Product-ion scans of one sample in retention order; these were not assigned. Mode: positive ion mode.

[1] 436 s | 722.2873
[105.033:82]
[111.044:41]
[123.115:36]
[129.050:38]
[177.088:100]
[177.138:39]
[183.096:36]
[202.966:39]
[203.060:39]
[251.045:46]
[267.104:43]
[286.269:36]
[323.255:38]
[330.299:38]
[336.222:41]
[337.102:54]
[338.109:52]
[367.164:41]
[381.106:46]
[400.179:52]
[435.203:39]
[437.254:46]
[476.672:38]
[634.292:38]
[646.720:39]
[681.080:38]
[718.565:68]
[720.609:38]

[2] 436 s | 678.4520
[105.033:2]
[133.083:2]
[138.126:2]
[210.960:2]
[221.132:2]
[227.125:2]
[243.094:2]
[285.248:3]
[299.181:3]
[337.102:52]
[338.108:10]
[349.269:2]
[359.935:2]
[365.132:100]
[365.198:3]
[366.138:28]
[367.134:2]
[367.184:2]
[368.137:2]
[377.194:2]
[378.192:2]
[619.038:2]
[633.956:2]
[657.492:3]
[674.534:5]
[675.529:4]
[676.000:2]
[676.519:2]

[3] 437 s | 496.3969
[105.030:11]
[127.075:8]
[177.090:17]
[225.126:11]
[239.051:11]
[256.974:8]
[261.104:13]
[265.152:8]
[283.123:8]
[283.171:100]
[284.174:15]
[335.253:9]
[377.198:12]
[451.359:9]
[476.355:9]
[479.399:11]
[480.399:10]
[493.309:9]
[494.327:10]

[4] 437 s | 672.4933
[111.119:9]
[116.078:17]
[117.092:10]
[133.086:56]
[134.088:10]
[149.056:8]
[163.076:13]
[177.110:43]
[221.136:15]
[241.249:14]
[265.161:18]
[285.277:21]
[293.210:10]
[308.189:10]
[308.691:8]
[309.185:15]
[329.304:23]
[331.155:10]
[353.217:9]
[371.217:8]
[392.214:9]
[441.272:9]
[523.425:11]
[611.470:14]
[637.403:8]
[655.499:100]
[656.495:37]
[657.500:20]

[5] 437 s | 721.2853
[91.051:28]
[105.032:83]
[106.035:53]
[123.045:28]
[126.097:36]
[141.109:27]
[167.182:31]
[177.090:81]
[178.094:47]
[179.092:28]
[252.045:27]
[271.155:32]
[305.167:32]
[337.101:52]
[338.105:29]
[341.275:29]
[365.136:100]
[378.191:31]
[379.243:29]
[381.105:84]
[383.721:36]
[399.167:32]
[440.244:29]
[581.371:31]
[599.273:41]
[607.830:35]
[717.347:28]
[718.375:32]

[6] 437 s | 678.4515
[119.083:3]
[123.081:2]
[135.123:3]
[141.114:2]
[164.085:2]
[173.047:4]
[177.114:4]
[193.074:3]
[203.063:2]
[209.133:2]
[231.949:3]
[335.194:2]
[337.103:53]
[338.107:13]
[365.134:100]
[366.138:26]
[367.142:5]
[380.080:3]
[384.254:3]
[391.274:3]
[399.294:3]
[418.782:2]
[427.308:2]
[449.321:4]
[458.087:3]
[459.344:3]
[504.308:3]
[582.753:2]

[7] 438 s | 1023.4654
[201.108:58]
[202.113:50]
[229.123:32]
[288.889:32]
[292.074:36]
[297.066:35]
[338.179:33]
[354.236:32]
[356.117:32]
[383.024:33]
[429.460:35]
[431.783:32]
[565.872:32]
[581.371:59]
[589.149:32]
[623.305:95]
[677.348:44]
[769.347:38]
[770.361:36]
[771.375:48]
[823.428:36]
[824.425:42]
[862.587:35]
[866.129:35]
[1001.549:35]
[1002.539:53]
[1019.552:100]
[1020.554:62]

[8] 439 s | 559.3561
[101.059:43]
[111.044:18]
[129.054:35]
[201.111:43]
[202.115:27]
[215.124:51]
[216.126:17]
[255.195:50]
[269.210:12]
[273.167:46]
[273.207:12]
[274.174:14]
[274.222:13]
[287.182:27]
[288.188:16]
[327.251:47]
[328.253:27]
[341.266:100]
[342.270:22]
[359.271:12]
[360.271:11]
[369.152:12]
[401.213:54]
[415.230:55]
[429.241:20]
[430.257:16]
[541.371:81]
[542.378:32]

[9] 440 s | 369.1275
[105.031:100]
[106.083:8]
[120.146:7]
[141.018:7]
[169.012:12]
[177.089:80]
[178.091:21]
[178.996:15]
[197.014:7]
[203.025:14]
[215.016:11]
[227.074:8]
[233.046:10]
[239.056:20]
[243.145:8]
[257.069:37]
[263.055:11]
[271.109:7]
[275.074:25]
[276.081:9]
[307.046:10]
[331.260:7]
[343.077:12]
[346.091:8]
[361.090:25]
[363.108:8]
[364.110:7]
[367.140:16]

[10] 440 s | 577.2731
[101.058:38]
[105.030:14]
[111.043:37]
[129.054:12]
[177.088:43]
[183.101:12]
[201.111:25]
[202.109:8]
[255.157:10]
[270.213:9]
[273.167:66]
[274.170:15]
[327.250:15]
[328.249:8]
[341.265:100]
[342.268:39]
[346.266:8]
[360.273:11]
[401.213:51]
[402.217:14]
[403.213:19]
[415.238:14]
[416.238:8]
[488.330:10]
[541.371:44]
[542.375:25]
[559.379:52]
[560.380:23]

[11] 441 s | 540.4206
[133.084:7]
[177.110:10]
[179.127:2]
[221.136:5]
[241.249:3]
[242.246:3]
[265.161:5]
[283.169:5]
[285.278:15]
[286.276:2]
[327.198:20]
[328.203:5]
[329.305:5]
[330.308:7]
[370.142:2]
[435.364:3]
[436.374:2]
[441.170:2]
[464.107:2]
[474.114:2]
[479.395:3]
[480.395:3]
[506.386:4]
[508.007:2]
[523.418:100]
[524.421:24]
[525.427:6]
[537.270:3]

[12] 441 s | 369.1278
[105.031:91]
[106.036:20]
[121.098:26]
[123.115:21]
[163.986:23]
[167.004:27]
[177.044:19]
[177.089:66]
[178.093:20]
[185.013:27]
[201.107:50]
[216.023:21]
[221.037:21]
[227.036:30]
[245.102:23]
[257.063:33]
[258.071:36]
[263.048:22]
[275.079:21]
[285.016:24]
[288.072:23]
[307.048:23]
[316.987:29]
[319.197:23]
[325.187:22]
[361.096:22]
[366.136:61]
[367.139:100]

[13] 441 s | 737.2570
[133.095:42]
[135.114:37]
[143.107:48]
[154.991:38]
[163.073:48]
[169.017:37]
[177.085:40]
[178.107:37]
[222.111:37]
[291.178:48]
[337.099:42]
[365.138:100]
[366.135:38]
[367.149:37]
[407.283:37]
[459.309:37]
[505.152:46]
[512.169:44]
[515.292:50]
[601.377:37]
[734.854:37]
[735.503:54]

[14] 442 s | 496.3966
[117.097:2]
[133.083:20]
[134.087:3]
[141.163:2]
[161.112:3]
[177.089:4]
[177.109:13]
[178.115:4]
[193.082:3]
[197.223:5]
[221.136:6]
[239.145:3]
[241.249:4]
[265.162:3]
[283.174:26]
[284.174:4]
[285.175:2]
[285.278:10]
[286.286:3]
[329.303:12]
[337.108:3]
[391.336:3]
[392.337:2]
[435.363:7]
[479.319:2]
[479.392:100]
[480.397:43]
[481.393:7]

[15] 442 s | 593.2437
[105.031:100]
[154.998:63]
[177.089:53]
[200.211:80]
[204.974:73]
[222.960:70]
[247.123:67]
[251.193:67]
[283.163:77]
[337.101:60]
[338.138:70]
[401.211:63]
[411.353:60]
[449.309:63]
[501.354:77]
[507.129:77]
[570.858:77]
[575.432:63]
[584.284:63]
[586.406:97]
[591.302:53]
[591.391:57]

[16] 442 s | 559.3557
[121.098:8]
[125.097:10]
[129.050:16]
[137.099:10]
[149.039:8]
[201.111:28]
[203.115:10]
[219.138:8]
[248.970:8]
[262.115:9]
[269.204:14]
[273.167:73]
[274.171:14]
[329.154:8]
[333.199:8]
[337.103:21]
[341.266:100]
[342.272:30]
[343.282:14]
[359.266:15]
[400.817:8]
[401.213:39]
[402.217:10]
[448.512:9]
[481.310:8]
[541.376:27]
[542.373:8]
[543.374:9]

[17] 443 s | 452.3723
[133.085:25]
[134.087:3]
[141.111:2]
[151.093:4]
[177.109:9]
[195.117:3]
[221.133:4]
[239.146:37]
[240.151:9]
[241.249:4]
[251.047:4]
[259.240:3]
[273.030:8]
[285.277:15]
[286.280:5]
[329.301:3]
[340.706:2]
[391.340:2]
[392.343:2]
[413.183:7]
[413.381:3]
[414.186:5]
[435.366:100]
[436.368:36]
[437.369:7]

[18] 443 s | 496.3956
[111.044:9]
[117.088:8]
[119.089:9]
[125.137:9]
[133.085:22]
[175.145:9]
[177.088:25]
[177.108:13]
[181.943:10]
[183.912:8]
[212.128:9]
[221.141:8]
[232.925:8]
[242.259:8]
[257.241:8]
[265.168:8]
[266.143:9]
[283.175:18]
[285.281:14]
[294.263:8]
[297.937:8]
[372.064:8]
[391.339:8]
[460.154:8]
[479.392:100]
[480.391:43]
[481.402:13]
[494.551:8]

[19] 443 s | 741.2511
[101.057:15]
[105.032:49]
[123.039:21]
[165.085:16]
[177.088:44]
[178.089:16]
[183.096:14]
[192.073:15]
[194.120:22]
[205.133:21]
[251.045:18]
[267.020:18]
[331.152:17]
[349.199:18]
[351.115:15]
[353.079:15]
[353.141:14]
[365.137:100]
[366.138:26]
[377.202:14]
[378.195:15]
[379.241:17]
[417.181:15]
[437.362:15]
[571.400:17]
[737.295:16]
[738.482:15]
[739.291:35]

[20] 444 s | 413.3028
[167.110:6]
[171.057:5]
[173.125:5]
[176.999:4]
[177.086:5]
[190.028:5]
[201.110:5]
[227.124:7]
[252.050:7]
[259.171:5]
[267.208:5]
[273.026:100]
[274.029:17]
[274.169:10]
[275.034:4]
[283.180:6]
[291.036:16]
[302.056:6]
[308.915:6]
[323.237:6]
[325.851:6]
[339.252:6]
[349.110:6]
[353.051:5]
[377.198:6]
[393.347:5]
[395.280:5]
[410.338:6]

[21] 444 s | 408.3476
[133.085:10]
[152.060:8]
[153.068:4]
[175.014:3]
[177.112:7]
[195.120:18]
[215.024:3]
[233.036:5]
[241.252:3]
[251.045:100]
[252.050:9]
[253.051:7]
[285.270:8]
[329.301:3]
[347.306:2]
[391.203:4]
[391.340:52]
[392.343:11]
[393.348:4]
[406.315:2]

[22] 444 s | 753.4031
[105.034:3]
[163.073:6]
[251.044:7]
[337.103:2]
[343.152:4]
[365.133:100]
[366.136:17]
[367.147:3]
[377.212:2]
[391.200:3]
[423.202:2]
[441.212:3]

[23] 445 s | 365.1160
[107.070:9]
[133.084:27]
[143.005:9]
[151.095:100]
[152.101:17]
[153.101:9]
[159.032:8]
[176.113:9]
[197.222:13]
[213.039:12]
[241.267:8]
[243.099:10]
[250.035:10]
[271.070:9]
[285.274:9]
[301.079:12]
[325.005:8]
[327.069:9]
[347.314:42]
[348.313:8]
[351.163:10]
[362.417:8]
[363.179:9]

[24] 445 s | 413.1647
[153.061:3]
[169.998:3]
[170.029:3]
[173.008:4]
[175.014:2]
[177.092:6]
[178.089:2]
[211.206:3]
[227.135:3]
[239.233:3]
[251.944:3]
[253.046:7]
[273.026:100]
[274.029:16]
[275.030:6]
[291.034:12]
[292.031:2]
[304.081:3]
[342.095:3]
[346.152:4]
[349.091:3]
[354.146:3]
[371.037:3]
[400.208:3]

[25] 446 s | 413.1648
[89.122:2]
[97.967:2]
[109.062:3]
[111.042:2]
[116.052:2]
[131.048:2]
[153.069:2]
[171.066:2]
[177.096:2]
[201.115:2]
[234.030:2]
[252.044:4]
[253.045:2]
[273.026:100]
[274.029:15]
[275.034:2]
[282.247:2]
[291.037:6]
[316.067:3]
[325.299:2]
[334.089:2]
[350.236:2]
[369.744:2]
[383.172:2]
[383.366:2]
[395.367:2]

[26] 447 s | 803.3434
[251.045:18]
[252.048:8]
[253.049:4]
[273.026:9]
[391.202:4]
[392.201:5]
[413.183:100]
[414.186:21]
[415.189:3]
[431.190:6]
[454.211:3]

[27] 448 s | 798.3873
[233.033:2]
[251.045:100]
[252.048:14]
[391.202:30]
[392.204:8]
[393.208:2]
[413.182:18]

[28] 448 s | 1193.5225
[273.026:79]
[274.032:11]
[291.043:4]
[413.182:100]
[414.185:28]
[415.185:5]
[416.197:3]
[431.198:4]
[432.190:2]
[454.207:3]
[803.380:76]
[804.382:44]
[805.387:10]
[806.395:3]

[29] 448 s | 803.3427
[251.044:12]
[252.048:7]
[273.026:5]
[391.202:3]
[392.202:6]
[413.183:100]
[414.187:24]
[415.190:4]
[431.190:3]

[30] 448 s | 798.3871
[233.032:3]
[251.045:100]
[252.047:12]
[253.049:2]
[391.201:30]
[392.203:8]
[413.183:18]

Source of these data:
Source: Homo sapiens
Mass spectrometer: maXis
Material: skin swab
Study: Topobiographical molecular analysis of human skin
